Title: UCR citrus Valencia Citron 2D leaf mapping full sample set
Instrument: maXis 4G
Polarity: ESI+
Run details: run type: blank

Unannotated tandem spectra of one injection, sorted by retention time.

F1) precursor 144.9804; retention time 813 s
- BIG PEAKS: 121.9645
- MID-SIZE PEAKS: 131.9593; 144.9796
- SMALL PEAKS: 102.0594; 104.0406; 110.0983; 122.9623; 123.9630; 133.9570

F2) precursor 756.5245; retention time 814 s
- BIG PEAKS: 756.5310
- SMALL PEAKS: 80.9463; 99.0401; 115.1045; 150.0859; 162.9087; 214.1509; 276.1169; 331.1813; 348.2948; 361.1704; 422.2879; 439.2324; 489.1775; 589.4222; 670.0439; 712.4047; 738.6712; 753.4680; 753.5243; 753.5864; 754.5609

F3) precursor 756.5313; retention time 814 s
- BIG PEAKS: 756.5280
- SMALL PEAKS: 101.0981; 173.1472; 174.1610; 185.1346; 197.1119; 214.1549; 276.9019; 277.8343; 285.1800; 301.2249; 313.1895; 381.3075; 428.3070; 485.3434; 628.7829; 692.9759; 711.3800; 712.3747; 713.3801; 753.6164; 754.5506

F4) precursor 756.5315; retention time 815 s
- BIG PEAKS: 756.5257
- MID-SIZE PEAKS: 754.0450
- SMALL PEAKS: 117.0879; 173.1290; 185.1325; 191.1515; 214.1590; 215.9956; 243.1707; 255.1578; 590.3983; 711.3785; 711.5146; 711.6534; 712.3791; 713.3691; 733.3555; 733.5007; 735.1002; 740.2583; 754.5505; 754.5936

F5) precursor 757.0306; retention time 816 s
- BIG PEAKS: 757.0297
- SMALL PEAKS: 87.0533; 99.0797; 115.1110; 117.0898; 173.1706; 181.0782; 185.1271; 243.1754; 272.1867; 313.2340; 323.9957; 359.2548; 369.2692; 383.2271; 641.7569; 712.3904; 754.0526; 754.5672; 755.0667; 755.4200; 755.5267

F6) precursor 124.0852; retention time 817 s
- BIG PEAKS: 124.0856
- SMALL PEAKS: 83.0601

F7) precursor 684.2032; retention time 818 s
- BIG PEAKS: 167.0566; 239.0941; 242.0993; 285.0087; 355.0686; 359.0252; 429.0900; 430.0901; 684.1998
- MID-SIZE PEAKS: 149.0460; 221.0862; 223.0614; 225.0391; 240.0965; 267.0031; 281.0496; 299.0612; 341.0321; 356.0812; 357.0650; 360.0327; 400.9958

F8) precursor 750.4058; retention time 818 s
- BIG PEAKS: 709.3797; 710.3840; 711.3804
- MID-SIZE PEAKS: 693.3508; 712.3851
- SMALL PEAKS: 81.0274; 219.0932; 265.1963; 287.1007; 317.0460; 331.1454; 333.0631; 341.0480; 431.1187; 489.1874; 506.4041; 507.1912; 521.2316; 653.3183; 694.3607; 695.3418; 745.5161

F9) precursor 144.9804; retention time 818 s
- BIG PEAKS: 121.9641
- MID-SIZE PEAKS: 123.9617; 131.9624; 144.9791
- SMALL PEAKS: 103.9493; 123.8621; 133.9549

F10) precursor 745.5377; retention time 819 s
- BIG PEAKS: 709.3755
- MID-SIZE PEAKS: 81.0292; 243.1712; 693.3467; 710.3784
- SMALL PEAKS: 115.1077; 117.0881; 173.1473; 185.1301; 219.0891; 231.1904; 263.1671; 273.9146; 333.0625; 347.2610; 347.2858; 387.2073; 485.3408; 487.1792; 637.2956; 653.3202; 694.3802

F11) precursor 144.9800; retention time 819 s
- BIG PEAKS: 121.9642; 131.9601; 144.9807
- SMALL PEAKS: 104.0430; 105.9544; 114.9609; 123.9625; 132.9594; 133.9566

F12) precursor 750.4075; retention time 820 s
- BIG PEAKS: 709.3791; 710.3836; 711.3789
- MID-SIZE PEAKS: 693.3519; 712.3804
- SMALL PEAKS: 173.1319; 219.0910; 251.0845; 255.0511; 271.0726; 281.0726; 331.1459; 471.1532; 487.1856; 489.1681; 521.2286; 631.4299; 637.2764; 694.3505; 695.3517; 696.3388; 713.3867
